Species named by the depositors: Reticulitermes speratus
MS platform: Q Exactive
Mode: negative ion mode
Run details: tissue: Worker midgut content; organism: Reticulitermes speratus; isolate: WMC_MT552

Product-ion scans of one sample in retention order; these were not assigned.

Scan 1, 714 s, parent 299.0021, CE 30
'252.9967': 100
'271.0068': 77
'225.0007': 58
'209.0062': 50
'183.9122': 45
'187.9416': 43
'181.0112': 40
'115.9191': 36
'197.0058': 22
'231.9304': 19
'181.8962': 18
'165.0159': 17
'210.9494': 15
'144.9218': 15

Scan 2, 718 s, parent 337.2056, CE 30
'146.9372': 100
'102.9473': 69
'190.9275': 19
'337.2053': 11
'103.9188': 8
'147.9396': 5
'87.9241': 4
'206.9725': 3

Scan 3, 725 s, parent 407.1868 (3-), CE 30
'339.1993': 100
'340.2016': 23
'146.9369': 21
'190.9274': 12
'91.5770': 10
'102.9472': 9
'103.9183': 6
'174.9552': 6
'90.9316': 5
'99.9244': 4
'786.4136': 4
'138.8757': 4
'137.5309': 4
'504.7144': 4

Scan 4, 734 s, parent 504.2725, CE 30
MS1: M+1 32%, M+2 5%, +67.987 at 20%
'279.2326': 100
'280.2362': 15
'146.9371': 9
'140.0101': 6
'78.9577': 5
'190.9265': 4
'504.2680': 4
'242.0429': 4
'206.9723': 3
'102.9471': 3
'174.9536': 3

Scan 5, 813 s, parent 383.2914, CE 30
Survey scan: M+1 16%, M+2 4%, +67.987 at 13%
'383.2913': 100
'145.0605': 65
'127.0500': 61
'321.2909': 55
'254.2482': 32
'322.2930': 10
'101.0703': 7
'128.0335': 6
'187.9411': 6
'178.9775': 6
'183.9129': 5
'122.0239': 4

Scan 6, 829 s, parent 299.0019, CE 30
'252.9959': 100
'271.0073': 73
'225.0009': 56
'183.9123': 45
'209.0060': 36
'187.9409': 27
'181.8961': 24
'181.0108': 20
'197.0063': 14
'115.9192': 13
'252.9574': 11
'210.9488': 9
'231.9299': 9
'150.9813': 8

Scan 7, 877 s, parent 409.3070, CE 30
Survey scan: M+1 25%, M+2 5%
'409.3065': 100
'145.0605': 60
'127.0499': 55
'347.3063': 46
'128.0340': 13
'280.2655': 12
'348.3094': 9
'101.0705': 9
'391.2950': 7
'145.9408': 7
'308.8813': 5
'365.3142': 5
'210.9487': 4
'189.9310': 4

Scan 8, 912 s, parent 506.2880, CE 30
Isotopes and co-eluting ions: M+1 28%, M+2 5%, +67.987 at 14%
'281.2482': 100
'282.2517': 14
'506.2890': 8
'140.0101': 6
'196.0370': 3
'78.9575': 3

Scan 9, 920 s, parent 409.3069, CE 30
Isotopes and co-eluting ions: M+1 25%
'409.3067': 100
'145.0603': 53
'268.8510': 43
'127.0504': 41
'347.3053': 35
'146.9373': 22
'224.8604': 21
'128.0336': 17
'312.8404': 16
'178.9775': 11
'365.3119': 10
'134.9860': 10
'264.8194': 10
'174.8764': 10

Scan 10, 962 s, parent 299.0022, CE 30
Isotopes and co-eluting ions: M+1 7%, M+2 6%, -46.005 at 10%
'252.9960': 100
'271.0069': 66
'225.0007': 59
'183.9123': 57
'181.0102': 41
'209.0062': 39
'187.9405': 32
'136.9085': 22
'115.9192': 18
'181.8966': 17
'165.0161': 14
'197.0065': 13
'194.8229': 13
'231.9308': 11

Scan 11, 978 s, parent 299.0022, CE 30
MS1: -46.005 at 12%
'252.9964': 100
'271.0068': 70
'225.0011': 56
'183.9120': 40
'209.0056': 38
'187.9404': 29
'181.0106': 22
'136.9083': 16
'181.8961': 14
'165.0160': 14
'115.9193': 14
'210.9488': 12
'144.9220': 11
'99.9245': 10

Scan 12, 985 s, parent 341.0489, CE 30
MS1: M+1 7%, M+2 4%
'313.0536': 100
'295.0428': 96
'251.0536': 66
'267.0485': 62
'223.0585': 32
'146.9373': 18
'210.9484': 17
'224.8610': 17
'207.0634': 16
'296.0454': 14
'239.0531': 13
'314.0555': 12
'225.0009': 11
'102.9475': 11

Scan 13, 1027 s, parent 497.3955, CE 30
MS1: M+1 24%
'146.9372': 100
'170.1173': 88
'190.9276': 62
'204.9933': 43
'355.2564': 34
'268.2499': 34
'280.2655': 32
'180.8950': 28
'394.6519': 27

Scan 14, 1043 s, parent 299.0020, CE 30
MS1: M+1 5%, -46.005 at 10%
'252.9956': 100
'271.0073': 70
'209.0058': 48
'225.0007': 42
'183.9118': 40
'181.0105': 27
'181.8963': 23
'187.9404': 20
'136.9082': 18
'231.9325': 15
'165.0156': 12
'194.8233': 11
'115.9192': 11
'210.9498': 9

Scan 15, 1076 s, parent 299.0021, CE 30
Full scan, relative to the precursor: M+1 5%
'252.9960': 100
'271.0068': 66
'225.0009': 55
'183.9122': 50
'209.0061': 47
'181.0112': 32
'187.9403': 27
'197.0056': 19
'165.0154': 18
'115.9191': 17
'181.8962': 16
'253.9972': 12
'99.9240': 12
'136.9085': 11

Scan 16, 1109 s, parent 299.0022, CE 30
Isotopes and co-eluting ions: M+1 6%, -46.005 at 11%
'252.9960': 100
'271.0068': 69
'225.0011': 62
'209.0058': 59
'183.9120': 55
'187.9407': 35
'181.0110': 26
'136.9082': 23
'197.0060': 22
'181.8964': 17
'231.9314': 16
'115.9195': 15
'194.8227': 14
'252.9572': 13

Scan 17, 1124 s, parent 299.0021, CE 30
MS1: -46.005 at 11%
'252.9960': 100
'271.0067': 84
'225.0000': 67
'183.9117': 45
'209.0059': 42
'187.9408': 40
'181.0107': 40
'136.9079': 27
'99.9241': 21
'115.9190': 20
'197.0065': 18
'181.8961': 17
'165.0154': 17
'194.8231': 14

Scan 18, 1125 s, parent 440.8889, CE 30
'4725.7822': 100
'1836.5237': 85
'639.4716': 73
'769.8442': 71
'870.7768': 68
'484.0089': 61

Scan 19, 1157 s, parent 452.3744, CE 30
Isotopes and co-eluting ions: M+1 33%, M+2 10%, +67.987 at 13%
'171.1015': 100
'172.1047': 7
'170.1168': 6
'103.9190': 6
'174.9548': 5
'146.9375': 5
'269.8029': 4
'434.3626': 4
'176.9576': 3
'446.7863': 3
'93.1308': 3

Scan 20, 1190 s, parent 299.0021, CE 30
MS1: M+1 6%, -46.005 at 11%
'252.9965': 100
'271.0067': 54
'225.0010': 53
'183.9121': 42
'209.0061': 38
'181.0106': 28
'187.9409': 27
'181.8967': 18
'115.9190': 17
'136.9083': 15
'103.9187': 12
'99.9240': 11
'194.8227': 11
'165.0159': 10

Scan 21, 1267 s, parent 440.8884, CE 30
'3560.2122': 100
'1908.3804': 80
'1378.9889': 78
'1299.0997': 69
'510.0832': 62

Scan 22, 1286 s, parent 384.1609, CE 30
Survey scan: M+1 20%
'266.8554': 100
'310.8459': 91
'222.8634': 47
'116.9271': 35
'99.9246': 35
'250.8585': 34
'136.9083': 34
'115.9194': 32
'183.9128': 30
'144.9222': 24
'130.0025': 21
'82.0447': 21
'57.9659': 20
'62.0352': 18

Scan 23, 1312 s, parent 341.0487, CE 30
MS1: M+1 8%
'313.0535': 100
'295.0434': 93
'251.0533': 62
'267.0479': 54
'223.0584': 43
'224.8606': 26
'146.9372': 26
'268.8507': 21
'207.0630': 21
'136.9084': 16
'239.0531': 16
'102.9472': 16
'145.9400': 15
'210.9495': 14

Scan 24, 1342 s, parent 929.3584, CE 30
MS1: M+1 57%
'929.3597': 100
'78.9576': 75
'137.1466': 42
'94.0283': 39
'153.0905': 35

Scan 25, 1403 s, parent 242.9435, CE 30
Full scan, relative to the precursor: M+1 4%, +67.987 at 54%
'146.9598': 100
'174.9550': 95
'189.0074': 13
'130.9818': 6
'152.9030': 6
'115.9191': 6
'118.9644': 5
'78.9575': 4
'158.9776': 4
'196.9687': 4

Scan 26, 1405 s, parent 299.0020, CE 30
'252.9958': 100
'225.0009': 55
'271.0074': 55
'183.9123': 54
'187.9404': 45
'209.0063': 45
'181.0110': 28
'181.8962': 22
'165.0160': 18
'231.9318': 18
'115.9195': 16
'99.9242': 15
'197.0067': 15
'103.9187': 10

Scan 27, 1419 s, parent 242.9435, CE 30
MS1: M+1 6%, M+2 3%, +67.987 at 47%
'146.9598': 100
'174.9550': 96
'189.0076': 12
'118.9649': 6
'152.9029': 6
'115.9194': 6
'130.9821': 6
'196.9688': 4
'158.9770': 3

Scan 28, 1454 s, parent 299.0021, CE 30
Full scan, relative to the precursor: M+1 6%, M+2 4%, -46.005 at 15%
'252.9964': 100
'225.0011': 69
'271.0065': 67
'183.9126': 64
'209.0059': 57
'187.9413': 49
'181.0106': 34
'136.9084': 31
'181.8960': 29
'194.8237': 21
'99.9240': 17
'115.9190': 17
'144.9222': 15
'165.0155': 15

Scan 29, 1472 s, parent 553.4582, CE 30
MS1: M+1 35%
'170.1174': 100
'146.9376': 65
'306.8120': 55
'174.9547': 55
'103.9187': 46
'362.7988': 40
'363.7997': 39
'262.8254': 38
'407.7938': 35
'280.8676': 34
'321.1504': 30
'218.8683': 29

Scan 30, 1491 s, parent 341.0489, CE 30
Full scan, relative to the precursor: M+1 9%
'313.0539': 100
'295.0428': 89
'251.0535': 59
'267.0480': 55
'223.0579': 37
'224.8604': 25
'145.9404': 20
'239.0528': 19
'146.9373': 19
'268.8503': 17
'136.9083': 16
'102.9472': 15
'207.0628': 14
'210.9492': 13

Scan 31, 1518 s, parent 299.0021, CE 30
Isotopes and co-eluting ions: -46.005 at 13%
'252.9959': 100
'271.0068': 79
'183.9120': 64
'209.0049': 56
'225.0009': 49
'187.9408': 39
'181.0108': 34
'99.9243': 29
'181.8962': 28
'231.9320': 25
'115.9190': 25
'197.0056': 19
'165.0157': 19
'144.9217': 16

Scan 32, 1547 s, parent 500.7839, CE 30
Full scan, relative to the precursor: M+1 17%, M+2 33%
'146.9373': 100
'102.9478': 68
'409.0950': 64
'221.1995': 60
'86.9774': 53
'65.0341': 48

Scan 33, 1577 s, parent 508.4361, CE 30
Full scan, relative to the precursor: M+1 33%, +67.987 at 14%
'171.1015': 100
'174.9553': 7
'490.4256': 6
'336.3274': 5
'304.9130': 4
'172.1046': 3

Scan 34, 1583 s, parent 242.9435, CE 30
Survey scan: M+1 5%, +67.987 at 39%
'146.9598': 100
'174.9550': 88
'189.0072': 13
'152.9034': 7
'78.9575': 6
'118.9647': 5
'130.9822': 5
'158.9771': 4
'196.9691': 4
'115.9192': 4

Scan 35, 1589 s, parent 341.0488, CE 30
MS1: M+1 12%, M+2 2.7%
'313.0535': 100
'295.0429': 87
'251.0534': 55
'267.0481': 50
'223.0577': 38
'145.9405': 24
'224.8602': 21
'207.0631': 20
'239.0528': 19
'268.8502': 18
'146.9374': 18
'102.9473': 12
'210.9487': 12
'314.0537': 11

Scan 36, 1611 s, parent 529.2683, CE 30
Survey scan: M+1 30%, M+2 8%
'154.9460': 100
'483.2628': 35
'484.2639': 11
'174.9549': 10
'172.9561': 8
'155.9456': 7
'127.9886': 5
'143.0939': 5
'69.9935': 4
'54.0236': 4
'60.0739': 3

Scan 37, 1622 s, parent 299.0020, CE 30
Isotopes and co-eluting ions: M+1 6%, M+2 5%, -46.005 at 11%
'252.9958': 100
'183.9123': 91
'225.0008': 75
'209.0055': 70
'271.0074': 63
'187.9408': 45
'181.8965': 32
'136.9082': 32
'181.0104': 25
'165.0170': 18
'194.8227': 17
'99.9243': 15
'143.9502': 15
'165.9010': 15

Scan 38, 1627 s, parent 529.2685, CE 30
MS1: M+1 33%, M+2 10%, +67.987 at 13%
'154.9461': 100
'483.2616': 30
'172.9568': 10
'484.2626': 8
'174.9549': 6
'467.2307': 5
'465.2505': 5
'155.9454': 5
'255.0360': 4

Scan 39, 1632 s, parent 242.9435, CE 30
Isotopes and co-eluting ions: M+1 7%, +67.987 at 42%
'146.9598': 100
'174.9550': 100
'189.0070': 15
'118.9647': 7
'130.9822': 7
'152.9030': 6
'115.9188': 4
'158.9771': 3

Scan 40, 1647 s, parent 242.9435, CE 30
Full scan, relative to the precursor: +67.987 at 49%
'174.9550': 100
'146.9597': 88
'189.0069': 13
'130.9828': 8
'118.9646': 6
'158.9770': 5
'78.9575': 4
'152.9028': 4
'196.9704': 3

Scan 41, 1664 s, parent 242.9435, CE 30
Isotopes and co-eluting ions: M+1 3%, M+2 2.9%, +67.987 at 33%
'174.9550': 100
'146.9598': 98
'189.0070': 17
'115.9191': 8
'130.9820': 6
'118.9648': 6
'158.9772': 4
'152.9043': 4

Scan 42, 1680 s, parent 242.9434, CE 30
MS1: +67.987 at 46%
'174.9550': 100
'146.9598': 96
'189.0074': 16
'115.9193': 7
'118.9646': 7
'130.9820': 6
'158.9769': 6
'152.9037': 5
'78.9579': 3

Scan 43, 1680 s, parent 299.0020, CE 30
'252.9961': 100
'271.0083': 66
'183.9120': 58
'209.0054': 54
'187.9411': 51
'225.0007': 48
'181.8968': 37
'181.0107': 31
'136.9086': 29
'99.9242': 18
'231.9306': 17
'115.9193': 16
'194.8239': 13
'197.0065': 12

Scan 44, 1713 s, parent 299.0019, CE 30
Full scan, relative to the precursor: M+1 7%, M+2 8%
'252.9956': 100
'271.0063': 75
'183.9119': 66
'225.0012': 54
'209.0060': 42
'187.9408': 38
'181.0107': 36
'181.8961': 33
'136.9085': 27
'115.9190': 24
'231.9305': 24
'165.0152': 21
'99.9244': 21
'197.0061': 17

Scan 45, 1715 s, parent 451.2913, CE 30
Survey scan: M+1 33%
'174.9553': 100
'158.9772': 77
'146.9371': 35
'103.9187': 34
'130.9822': 28
'304.9139': 25
'146.9594': 22
'50.9478': 15

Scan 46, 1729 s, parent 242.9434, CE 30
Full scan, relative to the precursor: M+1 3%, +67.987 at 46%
'146.9598': 100
'174.9550': 91
'189.0069': 12
'118.9648': 5
'152.9039': 4
'130.9820': 4

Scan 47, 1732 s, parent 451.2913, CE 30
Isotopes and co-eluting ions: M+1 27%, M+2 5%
'174.9551': 100
'405.2838': 67
'103.9187': 55
'158.9773': 35
'187.9412': 34
'381.0407': 33
'419.0178': 29
'316.0214': 27
'158.0413': 27
'146.9375': 26
'122.9173': 24
'53.9878': 23

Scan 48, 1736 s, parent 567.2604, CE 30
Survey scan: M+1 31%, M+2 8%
'539.2637': 100
'521.2515': 52
'146.9376': 40
'493.2596': 37
'540.2667': 33
'567.2578': 19
'449.2721': 17
'190.9278': 15
'477.2647': 15
'465.2656': 15
'494.2636': 13
'103.9188': 13
'280.8706': 11
'522.2563': 10

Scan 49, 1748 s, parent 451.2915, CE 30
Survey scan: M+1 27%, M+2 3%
'174.9547': 100
'158.9775': 35
'405.2881': 35
'146.9597': 22
'146.9372': 21
'349.9293': 20
'388.3495': 19
'219.8176': 18

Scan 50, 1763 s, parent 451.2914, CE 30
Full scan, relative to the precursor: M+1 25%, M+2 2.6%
'174.9552': 100
'146.9592': 36
'158.9778': 32
'187.9427': 31
'94.9789': 28
'304.9150': 26
'404.0186': 25
'208.0487': 23
'52.0652': 22
'66.0454': 21

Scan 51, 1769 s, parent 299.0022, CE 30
'252.9960': 100
'183.9121': 77
'271.0067': 74
'209.0061': 63
'225.0010': 52
'187.9410': 38
'181.0107': 35
'99.9239': 30
'181.8968': 30
'231.9306': 22
'136.9087': 18
'115.9191': 16
'197.0057': 16
'194.8230': 12

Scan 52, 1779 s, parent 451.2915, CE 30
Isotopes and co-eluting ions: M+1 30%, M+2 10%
'174.9554': 100
'158.9769': 39
'324.1673': 30
'146.9368': 30
'389.7366': 22
'171.1201': 20
'223.8313': 19
'305.1324': 19
'347.3106': 18
'75.0706': 18
'63.9418': 16

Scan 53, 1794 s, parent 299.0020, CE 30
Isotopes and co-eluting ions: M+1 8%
'252.9962': 100
'271.0066': 76
'209.0056': 64
'183.9120': 63
'225.0010': 63
'181.8966': 39
'187.9408': 36
'181.0106': 25
'231.9312': 22
'136.9080': 20
'115.9190': 20
'197.0061': 19
'165.0163': 17
'144.9222': 12

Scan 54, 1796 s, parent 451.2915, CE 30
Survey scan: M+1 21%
'174.9546': 100
'146.9597': 64
'304.9134': 51
'158.9769': 35
'344.6597': 35
'279.7094': 31
'103.9184': 26
'69.0687': 24
'67.0527': 24

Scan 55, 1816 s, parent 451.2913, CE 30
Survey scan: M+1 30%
'158.9778': 100
'174.9551': 85
'146.9592': 37
'146.9373': 33
'304.9115': 27
'115.9190': 23
'190.9268': 20
'103.9190': 19

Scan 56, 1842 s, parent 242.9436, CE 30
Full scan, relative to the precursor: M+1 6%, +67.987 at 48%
'174.9550': 100
'146.9599': 96
'189.0072': 13
'130.9819': 9
'118.9645': 7
'158.9769': 5
'152.9027': 5
'115.9195': 3
'147.9632': 3

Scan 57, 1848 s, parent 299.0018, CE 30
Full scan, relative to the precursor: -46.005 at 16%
'252.9964': 100
'271.0065': 90
'183.9127': 83
'225.0009': 67
'209.0065': 66
'187.9407': 41
'181.0107': 38
'181.8967': 35
'99.9240': 27
'144.9220': 19
'115.9185': 19
'197.0056': 16
'136.9081': 15
'165.0159': 13

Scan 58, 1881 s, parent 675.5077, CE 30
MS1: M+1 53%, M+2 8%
'140.0107': 100
'675.5068': 89
'78.9576': 68
'213.1854': 26
'281.2482': 12
'625.2452': 8
'190.9260': 6
'84.0314': 6
'112.9839': 6
'161.9297': 6
'84.8925': 6

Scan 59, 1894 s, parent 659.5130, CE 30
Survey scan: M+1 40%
'124.0155': 100
'659.5148': 44
'146.9371': 13
'391.1053': 8
'236.7781': 7
'160.9411': 6
'83.0658': 6
'246.8642': 6
'61.9160': 5

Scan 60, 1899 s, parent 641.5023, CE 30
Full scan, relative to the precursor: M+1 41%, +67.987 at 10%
'124.0156': 100
'641.5014': 44
'146.9369': 8
'417.7128': 4
'116.1119': 4
'178.8091': 4
'52.9964': 4

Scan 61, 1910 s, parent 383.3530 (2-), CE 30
'383.3528': 100
'337.3463': 35
'91.5765': 26
'183.9117': 26
'231.9310': 16
'187.9407': 15
'181.8965': 14
'98.8124': 11
'342.0071': 10
'140.8954': 10
'331.0833': 10
'285.4183': 10
'86.5997': 9
'381.0216': 8

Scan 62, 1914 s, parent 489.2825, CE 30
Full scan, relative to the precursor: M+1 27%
'146.9372': 100
'489.2824': 77
'190.9274': 52
'102.9473': 38
'174.9545': 21
'445.2904': 17
'401.3027': 12
'357.3132': 12
'103.9184': 8
'145.9397': 7
'486.8949': 5
'179.8912': 5
'388.6831': 5
'382.3160': 5

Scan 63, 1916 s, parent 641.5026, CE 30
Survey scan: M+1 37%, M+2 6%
'124.0156': 100
'641.5035': 58
'146.9372': 10
'190.9280': 10
'174.9548': 9
'92.0240': 7
'542.3921': 7

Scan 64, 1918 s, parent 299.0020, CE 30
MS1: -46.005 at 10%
'252.9963': 100
'183.9118': 78
'225.0006': 63
'271.0066': 56
'209.0052': 44
'187.9407': 32
'181.8964': 27
'181.0108': 26
'136.9080': 24
'115.9189': 18
'99.9239': 18
'231.9312': 18
'197.0060': 14
'166.9094': 13

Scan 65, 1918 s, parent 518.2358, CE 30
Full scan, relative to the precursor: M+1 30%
'415.2318': 100
'385.2591': 78
'174.9550': 44
'416.2369': 41
'429.2477': 30
'386.2613': 26
'518.2346': 22
'473.2358': 19
'304.9129': 15
'103.9189': 14
'389.4596': 10
'85.8770': 7

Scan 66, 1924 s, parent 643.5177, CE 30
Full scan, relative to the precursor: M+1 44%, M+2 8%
'124.0156': 100
'643.5186': 45
'424.8859': 8
'279.7346': 8
'299.6765': 8
'177.9386': 8
'121.9486': 7
'56.0811': 6

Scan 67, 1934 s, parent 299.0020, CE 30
'252.9958': 100
'183.9120': 75
'271.0070': 62
'209.0057': 55
'225.0010': 41
'187.9405': 29
'181.8965': 26
'181.0102': 21
'197.0049': 20
'136.9084': 19
'99.9239': 16
'115.9191': 15
'231.9319': 11
'103.9183': 10

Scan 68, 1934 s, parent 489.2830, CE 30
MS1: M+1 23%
'146.9371': 100
'489.2822': 90
'190.9274': 52
'102.9472': 35
'445.2939': 26
'357.3128': 17
'401.3005': 16
'174.9550': 12
'147.9393': 8
'103.9185': 6
'146.9603': 5
'112.0280': 4
'63.0524': 3
'80.9171': 3

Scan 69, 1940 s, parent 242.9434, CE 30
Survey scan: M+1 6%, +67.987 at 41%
'146.9598': 100
'174.9549': 99
'189.0066': 16
'130.9821': 6
'118.9649': 5
'158.9776': 5
'115.9189': 4
'175.9582': 4

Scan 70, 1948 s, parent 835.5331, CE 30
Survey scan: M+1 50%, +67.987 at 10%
'281.2477': 100
'255.2324': 99
'835.5329': 81
'241.0114': 63
'146.9373': 20
'152.9947': 20
'391.2253': 20
'78.9577': 16
'219.2021': 14
'82.1177': 13
'307.1711': 12
'414.5069': 12
'223.0017': 11

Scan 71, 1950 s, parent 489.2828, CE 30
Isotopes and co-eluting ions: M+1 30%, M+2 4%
'489.2818': 100
'146.9372': 55
'102.9472': 25
'445.2905': 25
'190.9274': 20
'357.3144': 19
'401.3015': 14
'174.9543': 11
'358.3164': 5
'146.9600': 5
'103.9185': 4
'446.2982': 4
'349.1224': 4
'145.9402': 4

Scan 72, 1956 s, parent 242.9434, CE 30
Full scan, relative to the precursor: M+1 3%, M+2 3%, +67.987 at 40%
'146.9598': 100
'174.9550': 89
'189.0070': 14
'158.9773': 6
'152.9031': 5
'130.9823': 4
'118.9646': 4
'115.9191': 4
'196.9689': 3

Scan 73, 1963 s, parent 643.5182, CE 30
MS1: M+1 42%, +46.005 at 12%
'124.0155': 100
'643.5171': 42
'78.9577': 5

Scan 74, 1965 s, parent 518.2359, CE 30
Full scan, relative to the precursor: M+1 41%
'415.2322': 100
'385.2588': 89
'429.2490': 76
'473.2379': 65
'416.2372': 50
'518.2364': 49
'162.9505': 18
'474.2389': 18
'386.2606': 15
'103.9187': 14
'174.9551': 14
'430.2531': 10
'460.2325': 9
'180.9612': 9

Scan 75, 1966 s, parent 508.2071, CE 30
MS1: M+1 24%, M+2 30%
'419.2199': 100
'463.2097': 30
'450.2020': 29
'420.2199': 15
'174.9549': 15
'508.2082': 13
'419.2755': 7
'205.8776': 4
'79.8928': 4

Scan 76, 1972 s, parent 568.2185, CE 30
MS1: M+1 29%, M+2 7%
'492.2017': 100
'540.2236': 87
'510.2117': 47
'146.9371': 41
'495.2244': 25
'181.8961': 24
'183.9126': 23
'493.2011': 21
'190.9277': 15
'102.9474': 13
'103.9183': 12
'118.0999': 12

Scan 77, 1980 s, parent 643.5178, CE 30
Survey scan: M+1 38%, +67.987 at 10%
'124.0157': 100
'643.5164': 32
'186.9055': 10
'175.9234': 9
'129.9957': 9
'114.9405': 9
'57.0373': 8

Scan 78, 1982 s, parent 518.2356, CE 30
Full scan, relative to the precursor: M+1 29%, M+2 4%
'415.2323': 100
'385.2585': 58
'429.2503': 55
'473.2376': 45
'416.2367': 35
'518.2349': 31
'430.2510': 12
'174.9553': 12
'304.9133': 8
'386.2610': 8
'413.2157': 8
'474.2418': 7
'417.2473': 7
'447.2207': 7

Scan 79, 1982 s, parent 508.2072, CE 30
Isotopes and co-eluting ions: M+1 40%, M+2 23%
'419.2200': 100
'463.2097': 24
'450.2025': 21
'420.2208': 15
'508.2057': 14
'174.9547': 6
'464.2072': 6
'417.2007': 5
'468.9121': 4
'335.9454': 4
'82.9746': 3
'183.9979': 3
'173.8641': 3
'57.0631': 3

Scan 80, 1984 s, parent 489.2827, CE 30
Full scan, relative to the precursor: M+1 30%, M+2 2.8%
'489.2822': 100
'445.2923': 30
'357.3134': 24
'146.9371': 23
'401.3023': 18
'190.9274': 13
'102.9472': 8
'446.2946': 6
'358.3157': 5
'402.3054': 4
'174.9549': 3
'103.9188': 2
'102.9534': 1
'147.9382': 1

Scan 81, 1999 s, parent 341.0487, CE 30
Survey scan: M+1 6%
'313.0534': 100
'295.0428': 91
'251.0532': 67
'267.0484': 56
'223.0583': 42
'239.0533': 20
'207.0633': 19
'145.9400': 19
'296.0461': 16
'210.9492': 15
'146.9372': 15
'102.9473': 13
'224.8601': 13
'136.9085': 11

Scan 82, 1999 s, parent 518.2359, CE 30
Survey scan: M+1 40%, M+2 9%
'415.2328': 100
'429.2490': 63
'385.2583': 61
'473.2388': 45
'518.2377': 29
'416.2368': 23
'174.9546': 22
'386.2605': 15
'430.2514': 11
'474.2409': 10
'103.9183': 10
'162.9505': 9
'146.9590': 7
'434.2492': 5

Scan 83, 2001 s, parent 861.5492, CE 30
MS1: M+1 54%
'861.5475': 100
'283.2635': 100
'279.2321': 89
'241.0107': 64
'152.9945': 35
'78.9576': 21
'223.0002': 19
'786.5906': 18
'284.2658': 16
'96.9683': 15
'729.4660': 15
'401.3994': 13
'334.1443': 13
'73.9906': 12

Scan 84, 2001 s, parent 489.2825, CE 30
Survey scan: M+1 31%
'489.2819': 100
'146.9373': 39
'445.2924': 33
'357.3128': 23
'401.3029': 19
'190.9274': 18
'102.9472': 15
'174.9548': 6
'446.2966': 5
'445.2358': 3
'402.3044': 3
'146.9599': 2
'358.3147': 2
'186.1189': 2

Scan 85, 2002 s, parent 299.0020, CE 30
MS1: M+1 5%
'252.9962': 100
'271.0063': 76
'183.9121': 65
'225.0009': 62
'209.0056': 47
'187.9411': 36
'181.0110': 26
'181.8968': 25
'136.9081': 15
'165.0159': 15
'197.0051': 15
'115.9190': 11
'99.9244': 9
'225.8416': 9

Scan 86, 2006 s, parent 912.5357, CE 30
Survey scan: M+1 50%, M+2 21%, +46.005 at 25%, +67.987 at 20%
'281.2471': 100
'128.9584': 96
'279.2318': 60
'768.5563': 42
'282.2521': 30
'733.0787': 27
'805.6478': 24
'835.4395': 22
'630.3459': 22
'479.2575': 21
'340.3397': 19
'77.9091': 17

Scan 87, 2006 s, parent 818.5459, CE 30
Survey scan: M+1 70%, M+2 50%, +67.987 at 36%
'281.2486': 100
'279.2322': 88
'768.5502': 29
'282.2537': 20
'639.5336': 18
'407.3842': 14
'486.1868': 14
'770.4752': 13
'102.0996': 13
'505.1239': 13
'60.9695': 12
'353.8082': 12

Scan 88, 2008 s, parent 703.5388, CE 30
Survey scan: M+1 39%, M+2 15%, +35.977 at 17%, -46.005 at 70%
'140.0107': 100
'78.9578': 48
'703.5369': 44
'146.9370': 28
'223.0870': 18
'473.1625': 14
'320.3976': 10
'159.9679': 10
'279.1168': 10
'102.9465': 9

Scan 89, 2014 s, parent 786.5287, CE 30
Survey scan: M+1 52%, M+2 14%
'281.2483': 100
'152.9948': 61
'283.2645': 28
'699.4929': 26
'78.9577': 21
'417.2423': 18
'282.2540': 11
'267.0937': 8
'177.1418': 8
'504.8873': 8
'279.2324': 8
'291.2444': 7
'65.9461': 7
'56.9794': 6

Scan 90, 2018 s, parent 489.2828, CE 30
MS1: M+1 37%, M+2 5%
'489.2820': 100
'146.9373': 65
'445.2925': 29
'190.9275': 26
'357.3141': 20
'102.9474': 16
'401.3038': 16
'174.9556': 11
'103.9185': 5
'298.0499': 3
'146.9596': 3
'147.9390': 3
'302.2250': 3
'191.9284': 3

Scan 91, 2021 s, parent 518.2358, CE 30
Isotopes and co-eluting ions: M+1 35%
'415.2324': 100
'385.2589': 70
'518.2379': 65
'429.2512': 59
'473.2377': 52
'416.2390': 31
'460.2302': 24
'174.9554': 23
'386.2604': 16
'162.9506': 15
'430.2491': 15
'417.2433': 12
'180.9620': 11
'474.2404': 10
